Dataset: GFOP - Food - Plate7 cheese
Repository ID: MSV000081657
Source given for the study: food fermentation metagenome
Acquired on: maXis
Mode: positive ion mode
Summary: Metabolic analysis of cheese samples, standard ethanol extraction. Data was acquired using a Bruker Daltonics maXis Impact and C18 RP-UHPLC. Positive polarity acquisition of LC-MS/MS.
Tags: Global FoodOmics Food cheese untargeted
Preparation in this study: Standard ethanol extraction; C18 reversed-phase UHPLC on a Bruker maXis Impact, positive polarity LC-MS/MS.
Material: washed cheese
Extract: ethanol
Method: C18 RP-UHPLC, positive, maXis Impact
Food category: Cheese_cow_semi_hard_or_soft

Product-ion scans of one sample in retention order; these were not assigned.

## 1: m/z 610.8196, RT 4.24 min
mz,intensity
70.0664,109
120.0800,84
129.1010,107
136.0754,38
166.0859,122
169.1312,117
181.0977,92
197.1281,89
209.0919,65
217.1333,633
218.1348,110
226.1544,430
227.1571,70
245.1274,273
246.1312,56
261.1220,64
263.1386,999
264.1413,207
320.1600,59
326.1703,179
327.1750,43
361.2235,56
365.6973,35
371.2085,54
373.2244,35
389.2195,172
390.2137,42
392.1812,58
401.2342,43
417.2076,52
489.2359,87
518.2661,43
551.3206,46
570.2947,38
585.3407,66
588.3062,99

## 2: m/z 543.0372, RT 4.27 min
mz,intensity
191.9527,25
258.9717,25
266.0111,200
267.0141,30
268.0160,45
276.0052,27
293.9870,523
294.9917,105
295.9857,131
296.9795,22
309.9829,70
310.9888,145
311.9977,555
312.9910,74
313.9949,269
314.9950,42
326.9707,21
327.9755,57
328.9807,24
329.9735,40
330.9767,23
355.8779,20
355.9713,999
356.9760,494
357.9684,598
358.9763,216
359.9676,46
379.0324,26

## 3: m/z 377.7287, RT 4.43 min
mz,intensity
70.0657,174
71.0694,20
72.0858,15
120.0809,10
126.0524,41
135.1064,14
147.0434,31
167.1137,18
169.1334,707
170.1359,72
171.1485,44
184.1382,96
195.1123,48
197.1285,999
198.1307,120
199.1426,23
263.1390,112
264.1424,30
268.2029,13
278.1818,12
293.1972,10
294.1785,92
295.1861,23
296.1967,651
297.2026,97
298.2035,15
360.1898,31
365.2562,47
367.2711,90
368.2791,18

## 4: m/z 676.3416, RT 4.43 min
mz,intensity
70.0663,75
104.0523,99
120.0792,81
129.1013,55
136.0772,38
166.0847,108
169.1317,39
181.0974,66
201.1054,84
209.0914,99
213.1269,53
217.1341,98
226.1546,225
227.1586,48
229.1005,76
245.1280,77
246.1301,46
263.1391,999
264.1406,101
326.1711,55
358.1585,33
360.1914,29
373.2224,46
376.1685,172
389.2225,93
392.1888,30
417.2264,45
470.2692,31
489.2420,34
536.2844,30
545.2737,52
585.3414,32
588.3083,45
601.3167,32
633.3276,42
676.3428,88

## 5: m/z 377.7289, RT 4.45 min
mz,intensity
70.0669,115
71.0684,25
72.0790,31
98.0620,23
120.0829,32
126.0556,30
147.0441,30
167.1169,24
169.1329,767
170.1383,83
171.1459,27
172.1544,25
184.1398,79
195.1143,38
197.1280,999
198.1325,152
199.1445,41
260.0189,67
263.1376,125
264.1364,40
266.1887,26
292.0819,25
294.1804,51
296.1185,23
296.1960,596
297.1981,115
365.2584,29
367.2670,55
375.3594,29

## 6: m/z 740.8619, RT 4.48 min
mz,intensity
70.0660,54
120.0801,29
129.0988,29
166.0846,88
167.0802,40
169.1337,40
181.0978,53
185.0929,133
209.0917,80
217.1326,249
218.1377,45
226.1538,232
227.1585,40
233.0959,278
245.1276,126
246.1331,35
261.0910,104
263.1385,999
264.1412,219
326.1697,78
340.1328,30
358.1443,43
361.2224,30
374.1736,40
389.2214,90
392.1808,59
470.2747,35
479.7512,31
585.3398,41
588.2961,41
610.8228,107
611.3209,63
611.8251,32
633.3414,63
714.3838,135
715.3837,37

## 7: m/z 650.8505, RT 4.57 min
mz,intensity
70.0682,25
133.0609,55
136.0736,58
155.0802,55
173.1264,176
183.1491,94
201.1212,325
202.1235,40
213.0863,92
217.1299,47
230.1128,999
231.1172,121
235.1463,39
240.1726,27
245.1289,132
252.1346,98
261.1230,25
263.1422,26
298.1763,34
300.1906,277
301.1904,65
337.2259,276
338.2264,100
365.2188,291
366.2211,55
379.0358,26
399.2020,59
408.1835,29
435.2672,25
462.2711,32
484.2918,37
577.3023,26
581.3378,29
594.3231,123
595.3243,40
609.3447,132

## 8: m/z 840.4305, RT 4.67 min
mz,intensity
136.0751,85
159.0909,78
160.0953,20
187.0848,19
229.1546,469
230.1599,50
235.1445,66
248.1080,23
250.1231,31
263.1373,21
305.1279,66
306.1333,18
322.1547,592
323.1595,123
327.1343,53
328.1389,24
328.2215,91
333.1208,45
350.1499,999
351.1531,278
352.1547,32
426.2002,29
427.2076,18
449.2179,25
468.1942,67
496.1883,56
513.2147,821
514.2166,252
515.2187,48
567.2577,22
584.2880,128
585.2958,39
595.2601,19
612.2838,272
613.2886,113
840.4311,59

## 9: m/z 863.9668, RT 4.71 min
mz,intensity
147.0766,185
201.1213,79
227.1037,57
244.1288,999
245.1332,85
300.1915,220
337.2207,114
365.2212,112
394.2067,55
463.2677,52
610.3491,71

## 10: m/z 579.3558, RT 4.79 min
mz,intensity
119.0507,37
147.0441,462
147.0762,26
155.1177,10
172.1470,11
203.1148,21
204.1013,409
217.1363,12
218.1165,52
221.1282,15
274.1891,32
275.1763,78
292.2021,337
312.1115,13
318.1785,24
347.1811,11
365.1892,24
366.0838,11
420.2273,183
421.2119,44
438.2389,999
458.6719,13
478.2587,10
506.7054,13
575.3370,12

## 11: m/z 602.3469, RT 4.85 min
mz,intensity
101.0711,129
147.0444,902
159.0899,112
183.1503,211
188.0686,324
204.1009,588
205.0968,222
211.1403,211
218.1157,162
223.1543,226
242.1437,125
251.1470,273
292.1255,291
292.2021,442
312.1143,358
321.1196,309
324.2281,159
420.2221,203
421.2097,494
421.2831,305
422.2175,243
437.1443,111
438.2374,830
439.2455,162
441.1288,158
455.1487,129
458.2105,137
460.2145,121
461.2888,273
462.1856,107
462.2948,111
473.2784,121
494.1945,112
530.2318,999
530.7325,839
531.2303,202

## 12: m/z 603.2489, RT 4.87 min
mz,intensity
147.0423,181
148.0475,13
204.1020,106
218.1167,32
275.1758,35
292.2017,74
303.1026,13
312.1089,36
321.1205,30
420.2303,45
421.2151,93
422.2209,25
423.1206,14
437.1334,21
438.2419,108
439.2437,24
441.1318,17
455.1491,27
501.7029,14
502.2050,15
530.2288,61
530.7316,61
531.2368,28
603.2493,999

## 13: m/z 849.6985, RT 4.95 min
mz,intensity
86.0964,32
110.0700,94
120.0794,97
147.0753,51
183.1483,33
200.1362,31
211.1442,28
223.1533,28
244.1277,389
245.1315,61
251.1509,81
268.1632,28
271.0592,28
278.1485,36
296.1606,62
302.1508,86
341.1827,999
342.1863,200
343.1887,27
345.0279,29
347.1803,51
351.2034,27
363.0381,37
365.1927,220
366.2001,46
367.2340,56
377.2204,35
395.2313,66
450.2822,50
478.2764,170
479.2776,70
526.2756,56
597.0725,37
598.0682,27
673.3347,39
794.7597,33

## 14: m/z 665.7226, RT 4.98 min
mz,intensity
86.0962,32
183.1494,26
198.1342,27
271.0604,27
337.1107,29
337.2048,130
385.1886,29
455.2718,33
540.0020,40
622.0270,999
623.0269,110

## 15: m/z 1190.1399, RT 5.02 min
mz,intensity
70.0648,25
148.0594,26
166.0623,26
195.1130,26
197.1267,25
245.1127,999
246.1151,101
251.1497,47
296.1964,59
308.1967,45
340.1616,34
342.1815,102
355.1624,42
356.1483,33
373.1687,43
409.2440,45
427.2694,33
455.2653,126
456.2688,29
472.2972,50
486.2689,26
537.3029,36
555.3309,41
583.3242,422
584.3281,138
585.3318,24
620.3394,34
638.3500,90
639.3558,37
682.3936,45
827.4337,173
828.4326,85
933.5350,28
977.5844,36
1032.6078,62
1033.6084,31

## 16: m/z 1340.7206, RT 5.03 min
mz,intensity
169.1333,63
197.1276,109
234.1396,52
251.1497,98
296.1980,216
308.1974,62
391.2323,56
395.2636,147
396.2700,46
409.2457,76
537.3034,100
583.3250,86
620.3384,98
638.3510,220
639.3543,86
714.8811,999
715.3822,811
715.8834,425
716.3799,149
716.8831,57
764.4129,70
764.9194,47
834.4664,103
835.4786,54
846.4393,98
912.0078,87
912.5087,84
913.0119,60
933.5425,76
1032.6068,82
1033.6217,54
1179.2950,66
1223.1437,48
1310.7083,78
1311.0472,78
1311.3685,92

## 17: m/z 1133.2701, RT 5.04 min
mz,intensity
136.0766,74
157.1333,88
226.1162,67
229.1524,122
244.0921,55
268.1657,58
292.1285,86
299.1653,56
301.0677,48
326.2082,999
327.2086,158
340.1626,67
341.1826,54
367.2355,50
405.2112,48
428.2153,112
464.7483,52
541.2949,59
568.8420,49
614.2971,47
649.3253,68
734.3738,76
734.8771,65
761.4196,48
807.9194,48
808.4174,53
826.4597,124
827.4598,88
864.4654,48
907.1588,45
907.4897,70
920.9764,70
921.4988,65
928.4884,54
968.5243,47
1131.5712,59

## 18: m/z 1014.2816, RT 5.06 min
mz,intensity
70.0641,14
104.0516,16
120.0795,63
126.0560,15
136.0757,35
147.0762,16
187.1439,80
215.1372,42
217.1273,14
223.1541,17
244.1295,259
245.1278,49
251.1495,16
278.1492,24
284.1243,15
296.1588,31
323.1729,26
339.1998,16
341.1820,999
342.1866,201
343.1852,24
363.1840,14
367.2323,20
377.2226,18
395.2302,46
488.2529,34
489.2559,23
526.2734,33
527.2718,18
530.2881,16
645.3461,16
673.3367,39
674.3491,14
728.3793,15
886.4532,15
944.4905,15

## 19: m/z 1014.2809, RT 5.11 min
mz,intensity
70.0664,65
104.0522,35
120.0808,113
136.0748,61
147.0756,44
166.0592,44
183.1487,34
187.1450,93
215.1376,32
217.1304,44
226.1208,38
227.1009,34
244.1288,284
245.1315,79
251.1282,32
251.1486,63
296.1577,57
323.1729,45
340.1673,41
341.1812,999
342.1840,185
367.2329,42
377.2199,50
395.2296,51
428.2099,36
475.2221,35
488.2510,60
496.7523,33
497.2468,36
526.2707,77
583.3254,37
635.8564,49
636.3583,35
640.3724,40
673.3425,36
772.3987,39

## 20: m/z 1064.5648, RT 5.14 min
mz,intensity
120.0801,85
136.0758,70
173.1287,124
201.1223,70
217.1329,58
226.1187,68
244.1298,227
245.1290,77
251.1501,63
302.1720,60
340.1607,124
341.1821,999
342.1838,214
360.1944,53
365.2182,59
453.2450,120
488.2472,74
526.2711,61
553.2918,65
562.3002,63
583.3257,52
611.8326,80
612.3327,69
635.8563,103
636.3551,64
638.3499,80
640.3681,61
693.3664,67
714.8821,428
715.3843,311
715.8860,207
716.3813,80
846.4374,68
933.5358,78
1032.6146,132
1033.6146,65

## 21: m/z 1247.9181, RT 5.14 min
mz,intensity
143.1173,88
197.1266,104
227.1029,323
249.1264,102
251.1510,112
296.1962,115
326.1711,340
342.1817,90
441.3078,213
455.2654,203
475.2233,999
476.2236,192
555.3287,98
583.3251,672
584.3297,249
638.3531,273
730.9542,221
731.4551,109
815.9088,107
816.4117,98
872.4496,136
872.9462,140
908.4859,92
928.9921,120
929.4938,165
929.9958,91
1011.0230,91
1032.6143,111
1057.5432,259
1058.5426,146
1139.0708,148
1139.5736,241
1140.0786,156
1151.6947,181
1152.6946,117
1246.3492,151

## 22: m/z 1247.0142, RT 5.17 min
mz,intensity
143.1181,497
197.1277,454
211.1425,428
231.1702,377
233.1298,332
261.1219,413
292.1288,448
421.1729,453
441.3070,944
475.2214,553
583.3219,468
730.8497,388
730.9551,999
731.4511,681
742.3731,391
787.3991,399
787.8971,426
815.9109,484
816.4108,354
844.4400,330
872.4474,684
872.9494,499
873.4461,378
928.9873,624
929.4935,666
929.9962,375
1054.0173,344
1074.5383,370
1094.6755,340
1139.0719,756
1139.5684,781
1140.0787,576
1140.5742,377
1151.6975,960
1152.7026,646
1247.0110,748

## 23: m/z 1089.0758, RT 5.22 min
mz,intensity
104.0528,76
120.0792,162
187.1080,141
187.1450,278
195.1138,99
212.1387,124
215.1378,104
226.1172,100
231.1695,93
278.1513,84
295.1391,105
295.1758,97
296.1616,89
300.1924,111
323.1729,440
324.1713,113
341.1812,324
342.1825,118
377.2232,95
392.1922,424
393.1950,84
395.2284,153
410.2044,379
411.2036,86
491.2614,313
492.2638,114
509.2722,141
526.2687,164
527.2789,172
543.3157,164
638.3402,76
640.3670,999
641.3725,334
673.3410,113
674.3354,112
787.4358,91

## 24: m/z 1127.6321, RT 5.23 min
mz,intensity
120.0799,164
136.0739,138
169.1331,257
185.1646,260
197.1295,146
211.1436,119
213.1584,137
226.1187,117
231.1687,160
233.1645,131
244.1295,103
258.1080,145
261.1609,508
292.1290,214
310.2111,212
324.2312,121
374.2445,437
405.2151,144
421.1760,165
441.3062,385
442.3100,95
509.3124,103
537.3030,142
665.3674,232
730.9614,93
731.4524,108
794.4094,491
795.4160,289
898.5565,119
942.0387,101
1012.5751,123
1013.0804,110
1094.6719,160
1103.6127,120
1104.6147,97
1127.6481,999

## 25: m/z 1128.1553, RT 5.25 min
mz,intensity
136.0749,88
169.1326,76
211.1443,103
231.1700,105
233.1638,189
258.1096,115
261.1594,679
262.1625,120
277.1540,76
292.1289,184
374.2444,552
375.2460,127
405.2122,136
421.1705,204
441.3075,364
442.3129,95
509.3113,111
534.2559,99
537.3082,125
665.3655,220
666.3628,101
730.9525,81
766.4143,97
794.4103,460
795.4091,218
898.5549,80
990.5316,77
1012.5706,84
1013.0676,120
1013.5767,91
1069.1063,74
1069.6187,86
1094.6787,113
1095.6692,77
1103.6211,101
1128.1549,999

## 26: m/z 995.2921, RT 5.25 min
mz,intensity
136.0753,320
150.0602,144
169.1331,201
185.1655,258
197.1281,212
199.1070,296
213.1587,427
227.1024,758
245.1256,172
249.1257,311
296.1944,284
308.1940,219
326.1701,400
342.1781,320
376.2224,217
391.2347,205
409.2448,252
427.2654,150
453.2468,127
455.2652,439
472.2940,133
475.2234,880
476.2216,237
537.3019,183
555.3273,139
583.3232,999
584.3284,245
620.3463,203
638.3503,547
639.3513,197
809.4164,142
834.4669,145
888.4713,142
944.5121,171
945.0080,281
945.5103,170

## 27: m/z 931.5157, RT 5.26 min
mz,intensity
86.0968,330
136.0751,445
143.1172,756
169.1333,399
171.1125,387
197.1280,286
211.1437,247
231.1701,881
233.1282,495
258.1080,265
261.1233,377
292.1295,315
421.1725,285
441.3074,342
613.8029,509
614.3047,316
615.8718,267
649.3230,999
649.8238,686
650.3258,301
722.8566,596
723.3577,465
730.9524,233
734.3746,410
734.8761,333
779.3983,576
779.8997,490
780.3995,263
807.9078,273
808.4098,276
835.9398,391
836.4412,418
864.4526,327
864.9521,310
920.9933,238
921.5101,346

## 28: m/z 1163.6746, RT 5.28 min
mz,intensity
191.1183,67
211.1436,85
219.1116,377
231.1691,81
258.1085,76
292.1291,102
324.2261,70
332.1967,999
333.1997,230
405.2137,93
417.2870,105
421.1729,144
441.3070,372
442.3109,94
445.2819,511
446.2849,125
495.2600,86
534.2585,75
580.3531,120
608.3456,297
609.3514,95
625.3691,68
736.4026,204
737.4075,89
742.4493,73
865.4449,497
866.4503,262
867.4541,79
898.5471,92
1048.0876,95
1048.5946,79
1094.6705,97
1104.6301,76
1151.6989,222
1152.6956,137
1163.6741,689

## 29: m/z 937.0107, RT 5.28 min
mz,intensity
86.0967,204
136.0749,254
143.1177,999
169.1329,147
171.1127,415
183.1485,134
197.1275,132
211.1430,152
231.1702,583
233.1282,823
261.1238,529
441.3074,183
444.7070,167
493.2330,148
519.2640,128
549.7738,165
613.8041,336
614.3046,223
649.3231,496
649.8256,380
650.3226,187
722.8553,231
723.3572,199
734.3745,205
734.8748,142
779.4005,216
779.8990,157
807.9105,129
836.4398,158
864.9561,128
893.9817,149
894.2343,257
894.4827,297
894.7338,203
894.9833,132
898.2203,138

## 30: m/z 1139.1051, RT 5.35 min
mz,intensity
120.0809,266
173.1275,405
187.1063,117
187.1439,287
201.1230,287
212.1396,182
215.1389,144
219.1338,279
284.1619,173
295.1404,189
295.1772,191
296.1591,193
302.1722,231
313.1503,147
323.1737,634
332.2188,127
367.2296,138
382.2073,170
392.1922,855
393.1992,174
395.2322,214
410.2022,719
411.2067,177
491.2605,554
492.2620,168
509.2707,285
526.2711,230
527.2829,278
528.2776,131
622.3536,215
640.3668,999
641.3702,258
673.3403,206
840.4848,310
841.4817,279
1014.5373,166
